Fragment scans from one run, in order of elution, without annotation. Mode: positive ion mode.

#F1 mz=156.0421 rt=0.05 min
156.0422 100
113.9637 60
72.9374 40
131.9742 27
74.0967 21
90.9476 9
115.9641 9
114.9654 8
132.9757 7
73.9380 6
130.0618 5
132.9589 5
133.9743 4
81.8677 4

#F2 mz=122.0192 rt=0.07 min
122.0193 100
97.0076 21
72.9374 17
116.9660 7
90.9477 3
99.0031 3
62.9294 2
79.0181 1
80.9448 1
78.9973 1
107.0128 1
53.0756 1

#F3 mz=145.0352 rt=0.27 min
122.0192 100
84.9599 12
97.0076 10
121.9659 4
102.9699 2
113.8382 2

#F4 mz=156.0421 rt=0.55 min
156.0422 100
72.9374 40
113.9638 38
74.0966 19
131.9740 16
130.0630 9
90.9479 9
115.9637 5
143.8369 5
114.9663 4
92.9474 4

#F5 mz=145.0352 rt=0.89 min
122.0192 100
84.9597 14
121.9659 10
97.0078 10
126.9550 3
78.9973 2
104.0081 2
55.9107 2

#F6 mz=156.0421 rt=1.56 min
156.0420 100
113.9639 38
72.9375 22
74.0967 19
131.9740 11
115.9639 7
130.0623 6
127.9374 4
141.9957 4
95.0621 4
128.9857 4
72.0816 4

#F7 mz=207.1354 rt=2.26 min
115.9640 100
133.9746 40
207.1359 32
165.1134 6
106.8558 4
180.2216 4
96.1080 4

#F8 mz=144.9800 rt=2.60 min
121.9662 100
62.9295 19
103.9556 14
144.9822 4

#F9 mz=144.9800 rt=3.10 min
121.9662 100
62.9295 23
103.9556 16
131.0860 3

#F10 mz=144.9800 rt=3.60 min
121.9661 100
62.9294 14
103.9556 11
89.0521 3
144.9815 3
80.9855 2

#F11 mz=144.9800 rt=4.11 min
121.9661 100
62.9294 20
103.9556 17
120.9650 7
87.9804 3

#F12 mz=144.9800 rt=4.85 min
121.9662 100
62.9294 25
103.9553 17
120.9647 7
61.9281 2

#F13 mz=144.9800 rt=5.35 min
121.9661 100
62.9295 18
103.9557 13

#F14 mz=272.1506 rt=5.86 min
272.1478 100
230.1400 69
148.0871 42
124.0874 22
231.1242 20
189.1134 14
213.1142 5
254.2480 4
172.0862 4
218.8667 4
149.0906 4
123.0913 3
58.0656 3
244.9815 3
90.9771 3
71.0264 2

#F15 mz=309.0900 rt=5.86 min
268.0613 100
227.0355 11
229.0141 9
309.0910 9
228.0193 7
90.9767 7
258.9559 6
192.0536 5
82.0691 5

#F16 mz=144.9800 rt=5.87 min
121.9662 100
62.9295 22
103.9556 21
144.9821 3

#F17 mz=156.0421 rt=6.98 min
156.0422 100
113.9638 70
72.9374 56
131.9740 31
115.9639 21
74.0967 20
90.9478 19
114.9666 17
132.9593 9
130.0630 7
142.9671 6
132.9769 6
96.9377 5
97.8576 5
141.9498 5
73.0576 4
119.9510 4
77.0627 3

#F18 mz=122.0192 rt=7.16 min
122.0192 100
97.0076 22
72.9374 11
116.9659 6
90.9477 5
62.9293 4
78.9973 4
104.0086 4
99.0030 2
60.9869 2
80.9452 1
113.9641 1
50.0635 1
65.9068 1

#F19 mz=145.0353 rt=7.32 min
122.0192 100
84.9599 11
121.9661 11
97.0076 8
145.0354 2

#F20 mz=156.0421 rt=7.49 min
156.0421 100
72.9374 50
113.9637 50
131.9744 26
74.0966 16
90.9478 11
114.9652 6
130.0630 6
115.9639 6
132.9579 4
98.9526 4
62.0562 4

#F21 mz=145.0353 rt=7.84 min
122.0193 100
84.9598 17
97.0077 10
121.9663 9
104.0083 4
126.9553 3
129.1162 2

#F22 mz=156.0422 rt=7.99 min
156.0423 100
113.9637 69
72.9374 42
131.9746 34
74.0968 22
90.9478 11
115.9640 9
130.0628 9
114.9661 7
132.9760 6
146.1862 5

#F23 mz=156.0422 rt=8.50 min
156.0422 100
113.9639 31
72.9374 29
131.9742 22
74.0966 19
130.0632 8
90.9477 8
115.9643 7
114.9659 5
150.1631 4
142.9418 4
53.9116 3

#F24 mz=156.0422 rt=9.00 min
156.0421 100
113.9637 46
72.9374 28
74.0968 22
131.9743 16
90.9478 10
115.9637 7
114.9652 5
130.0633 5
63.0152 4

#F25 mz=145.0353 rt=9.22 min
122.0193 100
84.9597 15
97.0075 11
121.9664 9

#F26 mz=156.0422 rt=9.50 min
156.0424 100
72.9374 46
113.9638 37
74.0967 25
131.9744 11
130.0630 8
90.9476 8
114.9641 6

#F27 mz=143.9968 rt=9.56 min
84.9598 100
122.0191 39
120.0233 22
102.9703 17
97.0077 9
120.9808 8
121.9658 3

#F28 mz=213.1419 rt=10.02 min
213.1416 100
145.0428 39
129.0479 12
197.1106 10
149.9407 9
88.0755 7
166.9368 6
62.0163 6
53.0569 5

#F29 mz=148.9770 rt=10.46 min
105.0336 100
121.0284 38
107.0855 3
121.0650 3
145.0621 2
90.9033 2
102.1250 2
65.0390 2

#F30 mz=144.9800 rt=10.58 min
121.9662 100
62.9295 21
103.9556 14
144.9822 4

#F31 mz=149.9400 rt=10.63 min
121.0283 100
105.0340 68
90.9034 56
88.9068 54
91.8834 46
80.0802 40

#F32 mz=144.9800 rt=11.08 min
121.9663 100
62.9295 23
103.9558 13
120.9651 3

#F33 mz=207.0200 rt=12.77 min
115.9641 100
133.9747 40
184.0015 18
165.9911 5

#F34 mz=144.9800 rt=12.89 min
121.9662 100
62.9295 20
103.9554 12
120.9648 5
144.9826 3
100.0327 2

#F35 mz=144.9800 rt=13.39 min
121.9662 100
62.9295 16
103.9555 13
144.9820 2
120.9649 2

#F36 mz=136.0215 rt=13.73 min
136.0216 100
109.0760 4
94.0649 3
95.0606 2
54.0342 2
118.0647 2
113.0776 2
86.1217 1
108.0556 1
95.1121 1

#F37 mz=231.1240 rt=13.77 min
231.1224 100
189.1133 29
148.0870 16
107.0604 12
150.0665 4
190.0976 4
172.0874 3
213.1127 3
54.0570 2

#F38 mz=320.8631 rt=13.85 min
184.8890 100
252.8762 5
152.1611 2

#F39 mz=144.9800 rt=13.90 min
121.9661 100
62.9294 21
103.9555 14
144.9821 3

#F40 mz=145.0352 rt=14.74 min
122.0192 100
121.9662 19
97.0077 12
84.9598 9
62.9296 3
104.0090 3

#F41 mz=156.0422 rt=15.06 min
156.0422 100
72.9374 92
113.9638 86
131.9744 54
90.9478 25
114.9650 25
115.9640 25
74.0967 24
142.9662 8
102.9480 7
130.0629 6
63.0162 4

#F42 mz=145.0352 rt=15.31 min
122.0193 100
121.9662 12
84.9599 11
97.0074 4
78.9971 2

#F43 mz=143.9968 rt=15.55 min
84.9598 100
122.0192 38
102.9703 21
120.0235 19
120.9806 9
97.0078 8
84.9378 2

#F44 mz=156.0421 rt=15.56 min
156.0421 100
113.9638 42
72.9375 41
131.9743 22
74.0966 16
114.9648 14
90.9476 14
73.9379 8
115.9643 6
130.0632 6
132.9763 4
143.0066 3
145.8651 3
67.9124 3

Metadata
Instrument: Q Exactive
Method: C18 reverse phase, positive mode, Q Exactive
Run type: blank
Data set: ONR Primary - Stool
MassIVE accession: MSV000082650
